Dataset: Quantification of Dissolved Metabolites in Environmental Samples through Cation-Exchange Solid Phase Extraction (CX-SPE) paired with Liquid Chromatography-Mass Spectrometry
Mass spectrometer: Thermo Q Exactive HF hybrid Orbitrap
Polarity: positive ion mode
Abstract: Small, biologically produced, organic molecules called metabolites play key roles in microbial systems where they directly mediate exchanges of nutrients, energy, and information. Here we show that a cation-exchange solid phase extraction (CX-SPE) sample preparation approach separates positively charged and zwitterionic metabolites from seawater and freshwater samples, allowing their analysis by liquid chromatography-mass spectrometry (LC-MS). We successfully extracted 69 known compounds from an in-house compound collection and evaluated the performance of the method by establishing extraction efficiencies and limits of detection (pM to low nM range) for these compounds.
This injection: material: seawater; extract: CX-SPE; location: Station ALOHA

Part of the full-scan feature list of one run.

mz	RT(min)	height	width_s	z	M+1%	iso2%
151.087	0.49	4.7e4	80	-	-	-
158.097	0.49	4.1e4	51	-	-	-
180.160	0.49	3.2e4	45	-	-	-
315.218	0.49	2.7e4	16	-	-	-
540.535	0.49	2.5e4	63	-	-	-
251.055	0.49	2.1e4	14	-	-	-
156.102	0.49	2.1e4	22	-	-	-
164.118	0.49	2.0e4	7	-	-	-
131.082	0.49	1.9e4	13	-	-	-
297.192	0.49	1.8e4	16	-	-	-
506.206	0.50	3.5e4	78	-	-	-
126.086	0.50	3.3e4	71	-	-	-
298.176	0.50	3.2e4	64	-	-	-
407.050	0.50	2.9e4	72	-	-	-
484.057	0.50	2.3e4	19	-	-	-
245.113	0.50	2.0e4	5	-	-	-
383.400	0.50	1.7e4	7	-	-	-
302.244	0.52	4.6e4	78	-	-	-
251.991	0.52	4.1e4	80	-	-	-
475.297	0.52	2.4e4	11	-	-	-
227.479	0.52	2.2e4	4	-	-	-
158.081	0.52	2.2e4	9	-	-	-
240.232	0.52	2.1e4	16	-	-	-
313.996	0.53	3.8e4	77	-	-	-
101.035	0.53	1.7e4	7	-	-	-
191.129	0.55	2.3e4	56	-	-	-
493.327	0.55	2.0e4	12	-	-	-
151.012	0.55	1.7e4	23	-	-	-
105.045	0.58	1.1e5	7	-	-	-
175.098	0.58	2.5e4	40	-	-	-
281.150	0.58	2.2e4	11	-	-	-
106.066	0.58	2.0e4	15	-	-	-
181.109	0.58	1.9e4	13	-	-	-
141.091	0.58	1.9e4	17	-	-	-
399.347	0.58	1.9e4	25	-	-	-
208.170	0.60	2.5e4	34	-	-	-
157.134	0.60	2.3e4	17	-	-	-
111.081	0.60	1.8e4	10	-	-	-
302.305	0.61	3.8e4	78	-	-	-
258.243	0.61	2.1e4	24	-	-	-
163.087	0.61	1.9e4	9	-	-	-
252.123	0.61	1.7e4	13	-	-	-
178.986	0.63	2.8e4	56	-	-	-
344.228	0.63	2.6e4	8	-	-	-
663.454	0.63	2.3e4	11	-	-	-
318.300	0.63	2.0e4	13	-	-	-
137.082	0.64	2.4e4	17	-	-	-
445.667	0.64	2.2e4	10	-	-	-
217.107	0.64	2.2e4	21	-	-	-
102.075	0.64	1.7e4	13	-	-	-
323.057	0.66	3.9e4	75	-	-	-
353.207	0.66	3.4e4	79	-	-	-
366.211	0.66	2.6e4	9	-	-	-
82.066	0.66	2.5e4	11	-	-	-
245.113	0.66	2.3e4	7	-	-	-
280.170	0.66	2.3e4	37	-	-	-
308.197	0.66	2.3e4	36	-	-	-
273.254	0.66	2.2e4	20	-	-	-
132.056	0.66	2.0e4	16	-	-	-
220.169	0.66	1.8e4	35	-	-	-
153.066	0.66	1.8e4	9	-	-	-
484.057	0.66	1.7e4	16	-	-	-
272.970	0.68	1.4e5	91	-	-	-
207.018	0.68	5.7e4	89	-	-	-
421.233	0.68	2.7e4	41	-	-	-
371.229	0.68	2.5e4	8	-	-	-
136.112	0.68	2.4e4	58	-	-	-
226.108	0.68	2.3e4	54	-	-	-
277.155	0.68	1.9e4	9	-	-	-
312.276	0.69	4.5e4	79	-	-	-
126.077	0.69	3.2e4	15	-	-	-
372.961	0.69	2.2e4	51	-	-	-
180.113	0.69	1.9e4	24	-	-	-
246.134	0.69	1.9e4	15	-	-	-
329.171	0.69	1.9e4	8	-	-	-
616.265	0.69	1.7e4	7	-	-	-
265.004	0.71	1.6e5	91	-	-	-
230.248	0.71	5.4e4	86	-	-	-
211.297	0.71	2.9e4	16	-	-	-
94.053	0.71	2.3e4	14	-	-	-
255.207	0.71	1.9e4	7	-	-	-
173.071	0.71	1.8e4	6	-	-	-
185.129	0.71	1.7e4	17	-	-	-
212.898	0.72	2.8e4	74	-	-	-
96.058	0.72	2.5e4	59	-	-	-
128.071	0.72	2.2e4	21	-	-	-
294.134	0.72	2.1e4	35	-	-	-
223.977	0.74	4.8e4	79	-	-	-
412.390	0.74	4.4e4	54	-	-	-
179.064	0.74	3.2e4	77	-	-	-
131.163	0.74	3.0e4	69	-	-	-
121.029	0.74	2.8e4	61	-	-	-
422.202	0.74	1.8e4	11	-	-	-
420.121	0.75	6.9e4	68	-	-	-
161.096	0.75	2.2e4	13	-	-	-
299.160	0.75	2.2e4	35	-	-	-
275.104	0.75	2.1e4	19	-	-	-
446.168	0.77	7.7e4	66	-	-	-
169.097	0.77	2.1e4	9	-	-	-
154.086	0.77	2.0e4	10	-	-	-
240.142	0.77	2.0e4	8	-	-	-
337.184	0.77	2.0e4	14	-	-	-
503.124	0.78	6.4e4	61	-	-	-
578.274	0.78	4.4e4	45	-	-	-
140.986	0.78	4.3e4	80	-	-	-
258.156	0.78	2.8e4	8	-	-	-
216.095	0.78	2.7e4	16	-	-	-
141.066	0.78	2.0e4	20	-	-	-
354.336	0.78	1.8e4	30	-	-	-
432.388	0.80	2.2e4	15	-	-	-
227.459	0.80	1.9e4	6	-	-	-
286.201	0.80	1.8e4	12	-	-	-
167.118	0.82	2.2e4	8	-	-	-
150.113	0.82	1.7e4	25	-	-	-
179.126	0.82	1.7e4	7	-	-	-
663.454	0.83	2.4e4	7	-	-	-
149.060	0.83	2.2e4	8	-	-	-
385.197	0.83	2.1e4	6	-	-	-
294.033	0.85	4.2e4	70	-	-	-
252.025	0.85	1.9e4	15	-	-	-
155.118	0.85	1.8e4	8	-	-	-
89.060	0.85	1.7e4	8	-	-	-
282.030	0.86	5.6e4	77	-	-	-
281.150	0.86	2.5e4	32	-	-	-
198.185	0.86	2.5e4	37	-	-	-
95.050	0.86	2.1e4	5	-	-	-
153.066	0.86	2.0e4	8	-	-	-
328.202	0.86	1.9e4	8	-	-	-
143.154	0.88	2.5e4	6	-	-	-
251.055	0.88	2.4e4	33	-	-	-
199.049	0.88	2.1e4	52	-	-	-
82.066	0.88	1.7e4	10	-	-	-
82.053	0.89	1.8e4	17	-	-	-
100.040	0.89	1.8e4	8	-	-	-
234.185	0.89	1.7e4	11	-	-	-
475.297	0.91	2.4e4	38	-	-	-
165.139	0.91	1.6e4	10	-	-	-
339.621	0.93	8.2e4	45	-	-	-
505.221	0.93	4.0e4	50	-	-	-
275.278	0.93	3.6e4	78	-	-	-
399.347	0.93	2.6e4	15	-	-	-
255.207	0.93	2.1e4	28	-	-	-
384.978	0.93	1.9e4	6	-	-	-
152.071	0.93	1.7e4	6	-	-	-
139.050	0.94	4.4e4	80	-	-	-
288.144	0.94	2.1e4	16	-	-	-
198.112	0.94	2.0e4	8	-	-	-
304.176	0.94	1.9e4	8	-	-	-
185.129	0.94	1.8e4	8	-	-	-
154.086	0.94	1.7e4	11	-	-	-
126.077	0.96	2.6e4	14	-	-	-
449.338	0.97	4.2e4	75	-	-	-
550.709	0.97	2.2e4	20	-	-	-
506.039	0.97	2.1e4	22	-	-	-
340.083	0.99	1.6e5	78	-	-	-
162.009	0.99	9.8e4	90	-	-	-
656.253	0.99	6.0e4	51	-	-	-
458.025	0.99	3.5e4	62	-	-	-
319.055	0.99	2.6e4	23	-	-	-
227.184	0.99	2.1e4	18	-	-	-
167.118	0.99	2.1e4	22	-	-	-
256.264	0.99	2.0e4	6	-	-	-
230.118	0.99	1.9e4	22	-	-	-
137.082	0.99	1.7e4	15	-	-	-
213.094	1.00	1.3e5	9	-	-	-
257.165	1.00	6.2e4	90	-	-	-
405.054	1.00	5.8e4	83	-	-	-
236.081	1.00	3.2e4	51	-	-	-
399.972	1.00	3.0e4	63	-	-	-
156.102	1.00	2.5e4	38	-	-	-
112.062	1.00	2.0e4	30	-	-	-
139.098	1.02	2.6e4	52	-	-	-
227.449	1.02	2.2e4	6	-	-	-
439.211	1.02	2.1e4	27	-	-	-
318.301	1.02	2.0e4	15	-	-	-
100.051	1.02	1.9e4	7	-	-	-
416.215	1.02	1.8e4	8	-	-	-
139.075	1.02	1.7e4	10	-	-	-
121.076	1.02	1.7e4	13	-	-	-
411.989	1.04	1.6e5	71	-	-	-
492.324	1.04	5.4e4	83	-	-	-
165.102	1.04	5.1e4	84	-	-	-
461.139	1.04	3.2e4	66	-	-	-
315.301	1.04	2.8e4	76	-	-	-
410.183	1.04	2.4e4	56	-	-	-
61.062	1.04	2.2e4	22	-	-	-
115.076	1.04	1.8e4	18	-	-	-
105.045	1.05	1.2e5	28	-	-	-
413.988	1.05	8.7e4	67	-	-	-
431.014	1.05	6.5e4	68	-	-	-
397.974	1.05	5.9e4	80	-	-	-
246.243	1.05	4.0e4	81	-	-	-
416.021	1.05	3.0e4	61	-	-	-
151.012	1.05	1.9e4	7	-	-	-
107.050	1.07	2.9e4	71	-	-	-
111.081	1.07	2.1e4	14	-	-	-
82.946	1.07	2.1e4	8	-	-	-
227.443	1.07	2.0e4	5	-	-	-
186.222	1.08	3.7e4	77	-	-	-
124.040	1.08	2.6e4	55	-	-	-
340.123	1.08	2.1e4	33	-	-	-
406.056	1.08	1.8e4	20	-	-	-
126.077	1.10	4.1e4	9	-	-	-
505.121	1.10	2.6e4	51	-	-	-
258.156	1.10	2.4e4	13	-	-	-
445.667	1.10	1.9e4	15	-	-	-
242.285	1.10	1.9e4	6	-	-	-
212.164	1.10	1.8e4	6	-	-	-
104.037	1.11	7.9e4	467	-	-	-
467.147	1.11	4.2e4	67	-	-	-
447.160	1.11	4.0e4	30	-	-	-
280.170	1.11	3.1e4	28	-	-	-
150.113	1.11	1.9e4	6	-	-	-
229.118	1.13	4.3e4	77	-	-	-
371.229	1.13	2.7e4	33	-	-	-
127.050	1.13	2.5e4	28	-	-	-
179.036	1.13	2.3e4	17	-	-	-
130.065	1.13	1.9e4	17	-	-	-
164.118	1.13	1.8e4	10	-	-	-
678.996	1.13	1.7e4	10	-	-	-
429.016	1.14	1.4e5	72	-	-	-
166.098	1.14	8.4e4	128	-	-	-
370.962	1.14	5.4e4	78	-	-	-
164.007	1.14	5.1e4	80	-	-	-
252.049	1.14	2.8e4	67	-	-	-
398.994	1.14	2.6e4	16	-	-	-
67.030	1.14	2.1e4	6	-	-	-
244.118	1.14	2.0e4	12	-	-	-
443.032	1.14	1.9e4	8	-	-	-
277.155	1.14	1.9e4	16	-	-	-
105.034	1.14	1.7e4	8	-	-	-
239.149	1.16	2.5e4	71	-	-	-
337.184	1.16	2.0e4	10	-	-	-
318.300	1.16	1.9e4	5	-	-	-
157.134	1.16	1.8e4	12	-	-	-
150.091	1.18	2.2e4	16	-	-	-
143.154	1.18	1.8e4	13	-	-	-
133.064	1.19	4.6e4	77	-	-	-
384.978	1.19	1.8e4	17	-	-	-
445.383	1.21	4.9e4	78	-	-	-
162.103	1.21	3.4e4	74	-	-	-
172.153	1.21	3.2e4	76	-	-	-
366.211	1.21	2.8e4	36	-	-	-
207.124	1.21	2.4e4	43	-	-	-
209.013	1.21	2.2e4	12	-	-	-
198.149	1.21	2.2e4	53	-	-	-
425.178	1.22	4.8e4	33	-	-	-
461.273	1.22	2.4e4	9	-	-	-
410.375	1.22	2.2e4	19	-	-	-
108.056	1.22	2.1e4	9	-	-	-
158.118	1.22	2.0e4	8	-	-	-
422.202	1.22	1.7e4	15	-	-	-
292.014	1.24	4.7e4	74	-	-	-
484.058	1.24	2.3e4	20	-	-	-
192.175	1.24	2.0e4	8	-	-	-
137.082	1.24	1.7e4	7	-	-	-
353.936	1.25	7.8e4	73	-	-	-
456.027	1.25	7.3e4	72	-	-	-
145.076	1.25	4.1e4	70	-	-	-
112.062	1.25	3.1e4	11	-	-	-
411.260	1.25	3.0e4	68	-	-	-
120.081	1.25	2.9e4	20	-	-	-
512.504	1.25	2.6e4	48	-	-	-
220.133	1.25	2.5e4	61	-	-	-
106.066	1.25	2.4e4	13	-	-	-
113.060	1.25	2.1e4	23	-	-	-
163.087	1.25	1.7e4	14	-	-	-
105.045	1.27	1.2e5	4	-	-	-
505.120	1.27	2.6e4	7	-	-	-
180.113	1.27	1.9e4	28	-	-	-
145.986	1.29	2.5e4	29	-	-	-
82.053	1.29	2.3e4	11	-	-	-
372.961	1.29	2.0e4	5	-	-	-
158.154	1.30	4.0e4	80	-	-	-
134.118	1.30	2.4e4	8	-	-	-
145.097	1.30	1.9e4	17	-	-	-
288.144	1.30	1.8e4	8	-	-	-
288.290	1.32	5.4e4	82	-	-	-
208.170	1.32	2.5e4	24	-	-	-
61.062	1.32	2.0e4	6	-	-	-
132.056	1.33	2.4e4	27	-	-	-
370.186	1.33	2.2e4	8	-	-	-
169.097	1.33	2.1e4	23	-	-	-
154.086	1.33	1.7e4	15	-	-	-
474.141	1.35	1.3e5	8	1	27	-
433.147	1.35	5.8e4	8	-	-	-
148.087	1.35	4.7e4	80	-	-	-
355.935	1.35	3.5e4	72	-	-	-
107.071	1.35	2.6e4	7	-	-	-
229.199	1.35	2.4e4	62	-	-	-
216.095	1.35	2.2e4	11	-	-	-
166.086	1.35	1.8e4	31	-	-	-
421.147	1.36	8.0e4	8	-	-	-
249.124	1.36	3.7e4	77	-	-	-
383.269	1.36	3.6e4	5	-	-	-
481.179	1.36	1.8e4	5	-	-	-
388.101	1.38	9.6e4	9	-	-	-
708.512	1.38	8.2e4	9	1	48	-
680.481	1.38	7.3e4	8	1	47	-
663.454	1.38	6.2e4	8	-	-	-
536.166	1.38	4.9e4	8	-	-	-
482.164	1.38	4.9e4	8	-	-	-
409.111	1.38	4.4e4	7	-	-	-
423.127	1.38	4.0e4	8	-	-	-
532.440	1.38	3.7e4	12	-	-	-
472.125	1.38	2.5e4	4	-	-	-
412.122	1.40	9.9e4	9	-	-	-
445.108	1.40	4.9e4	8	-	-	-
395.095	1.40	4.5e4	7	-	-	-
450.174	1.40	4.3e4	7	-	-	-
267.172	1.40	4.2e4	6	-	-	-
490.136	1.40	2.9e4	6	-	-	-
446.109	1.41	8.8e4	8	-	-	-
370.148	1.41	7.4e4	9	-	-	-
539.232	1.41	3.7e4	9	-	-	-
369.217	1.43	1.0e5	7	1	35	-
190.050	1.43	7.0e4	91	-	-	-
405.116	1.44	9.9e4	9	-	-	-
305.186	1.44	6.5e4	8	-	-	-
248.136	1.44	5.3e4	5	-	-	-
332.132	1.44	5.0e4	7	-	-	-
355.154	1.44	4.4e4	6	-	-	-
377.206	1.44	4.0e4	8	-	-	-
265.159	1.46	1.5e5	7	-	-	-
293.154	1.46	1.4e5	8	-	-	-
295.133	1.46	1.3e5	12	-	-	-
460.269	1.46	1.2e5	16	-	-	-
342.116	1.46	1.2e5	10	1	34	-
393.116	1.46	1.2e5	8	1	35	-
389.207	1.46	4.9e4	10	-	-	-
391.222	1.46	4.5e4	7	-	-	-
304.136	1.46	4.0e4	5	-	-	-
326.085	1.47	1.2e5	8	-	-	-
415.211	1.47	1.1e5	19	-	-	-
331.154	1.47	7.3e4	12	-	-	-
388.212	1.47	7.0e4	14	-	-	-
354.206	1.47	5.7e4	10	-	-	-
402.227	1.47	4.7e4	10	-	-	-
484.180	1.47	4.5e4	6	-	-	-
380.120	1.47	4.4e4	5	-	-	-
339.159	1.47	4.1e4	8	-	-	-
391.189	1.47	3.9e4	8	-	-	-
341.218	1.49	1.5e5	7	-	-	-
316.064	1.49	1.1e5	7	-	-	-
372.181	1.49	1.0e5	11	-	-	-
364.212	1.49	9.5e4	19	-	-	-
279.140	1.49	8.4e4	22	-	-	-
385.177	1.49	8.1e4	7	-	-	-
309.148	1.49	7.7e4	14	-	-	-
329.175	1.49	7.3e4	13	-	-	-
256.133	1.49	6.5e4	10	-	-	-
291.170	1.49	6.4e4	8	-	-	-
350.083	1.49	5.3e4	6	-	-	-
291.102	1.49	4.6e4	7	-	-	-
387.227	1.49	4.3e4	6	-	-	-
368.186	1.49	4.0e4	6	-	-	-
318.116	1.49	3.8e4	6	-	-	-
303.159	1.50	1.6e5	14	-	-	-
422.142	1.50	1.5e5	10	1	35	-
432.238	1.50	1.3e5	18	-	-	-
348.217	1.50	1.2e5	14	-	-	-
317.139	1.50	9.3e4	14	-	-	-
338.186	1.50	8.3e4	6	-	-	-
344.221	1.50	8.0e4	11	-	-	-
340.191	1.50	7.6e4	13	-	-	-
376.212	1.50	7.3e4	16	-	-	-
327.123	1.50	6.9e4	8	-	-	-
362.142	1.50	6.4e4	8	-	-	-
390.227	1.50	6.1e4	12	-	-	-
401.207	1.50	5.6e4	8	-	-	-
357.170	1.50	5.2e4	11	-	-	-
338.141	1.50	5.1e4	7	-	-	-
307.191	1.50	4.7e4	8	-	-	-
400.212	1.50	4.4e4	8	-	-	-
380.187	1.50	4.1e4	5	-	-	-
342.206	1.52	1.2e5	12	-	-	-
310.144	1.52	1.1e5	9	-	-	-
370.202	1.52	1.0e5	12	-	-	-
301.180	1.52	9.6e4	13	-	-	-
348.181	1.52	9.2e4	29	-	-	-
350.233	1.52	9.1e4	19	-	-	-
267.196	1.52	9.0e4	8	-	-	-
374.196	1.52	8.9e4	14	-	-	-
329.138	1.52	8.3e4	12	-	-	-
311.128	1.52	8.1e4	15	-	-	-
354.171	1.52	7.6e4	9	-	-	-
326.139	1.52	7.1e4	13	-	-	-
342.079	1.52	6.6e4	8	-	-	-
403.222	1.52	6.2e4	8	-	-	-
386.196	1.52	6.1e4	12	-	-	-
304.100	1.52	6.1e4	6	-	-	-
374.233	1.52	5.9e4	11	-	-	-
313.107	1.52	5.7e4	7	-	-	-
141.030	1.52	5.5e4	5	-	-	-
355.202	1.52	5.5e4	4	-	-	-
406.222	1.52	4.7e4	11	-	-	-
342.171	1.54	1.5e5	11	-	-	-
297.149	1.54	1.2e5	10	-	-	-
358.164	1.54	9.2e4	17	-	-	-
277.144	1.54	9.0e4	21	-	-	-
